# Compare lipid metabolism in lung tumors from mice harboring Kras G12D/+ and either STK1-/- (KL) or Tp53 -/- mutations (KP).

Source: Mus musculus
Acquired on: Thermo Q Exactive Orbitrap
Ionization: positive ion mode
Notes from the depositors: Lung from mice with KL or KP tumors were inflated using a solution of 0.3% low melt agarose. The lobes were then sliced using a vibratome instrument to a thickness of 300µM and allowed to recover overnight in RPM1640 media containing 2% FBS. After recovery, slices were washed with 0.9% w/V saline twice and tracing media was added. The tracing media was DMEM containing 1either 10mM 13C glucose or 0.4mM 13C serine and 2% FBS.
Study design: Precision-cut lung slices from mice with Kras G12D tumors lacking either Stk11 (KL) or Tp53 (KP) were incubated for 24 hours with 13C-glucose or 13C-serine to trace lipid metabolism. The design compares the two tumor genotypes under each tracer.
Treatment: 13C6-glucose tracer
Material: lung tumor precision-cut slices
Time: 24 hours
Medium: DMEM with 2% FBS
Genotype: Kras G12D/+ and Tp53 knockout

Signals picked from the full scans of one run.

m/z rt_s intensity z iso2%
907.530 654 8.9e5 - -
1209.747 654 8.6e5 1 43
851.762 655 1.7e6 1 95
854.772 655 1.5e6 - -
712.644 655 1.2e6 - -
1169.785 655 1.1e6 - -
859.788 655 9.2e5 - -
1245.819 655 8.8e5 - -
892.600 655 4.6e6 1 14
1249.739 655 1.3e6 1 -
566.418 655 1.2e6 - -
948.782 655 1.1e6 1 -
1024.677 655 1.0e6 1 -
779.533 655 8.3e5 - -
1008.618 655 8.3e5 1 -
634.480 656 2.9e6 1 26
726.506 656 2.6e6 1 -
838.560 656 2.4e6 1 -
637.490 656 1.6e6 1 63
883.593 656 1.5e6 1 -
1230.766 656 1.2e6 - -
763.522 656 1.1e6 - -
821.532 656 1.0e6 - -
649.519 656 2.9e6 1 -
856.777 656 1.9e6 - -
563.503 656 1.5e6 1 -
757.574 657 3.0e6 1 -
969.607 657 2.4e6 1 23
1170.788 657 9.9e5 - -
1251.838 657 8.8e5 1 -
864.558 657 5.8e6 - -
897.586 657 4.6e6 1 24
814.559 657 4.5e6 1 17
698.319 657 3.3e6 1 -
797.532 657 1.8e6 1 -
855.775 657 1.6e6 - -
984.618 657 1.5e6 1 -
803.553 657 1.4e6 1 -
716.330 657 1.4e6 1 -
960.547 657 1.1e6 1 -
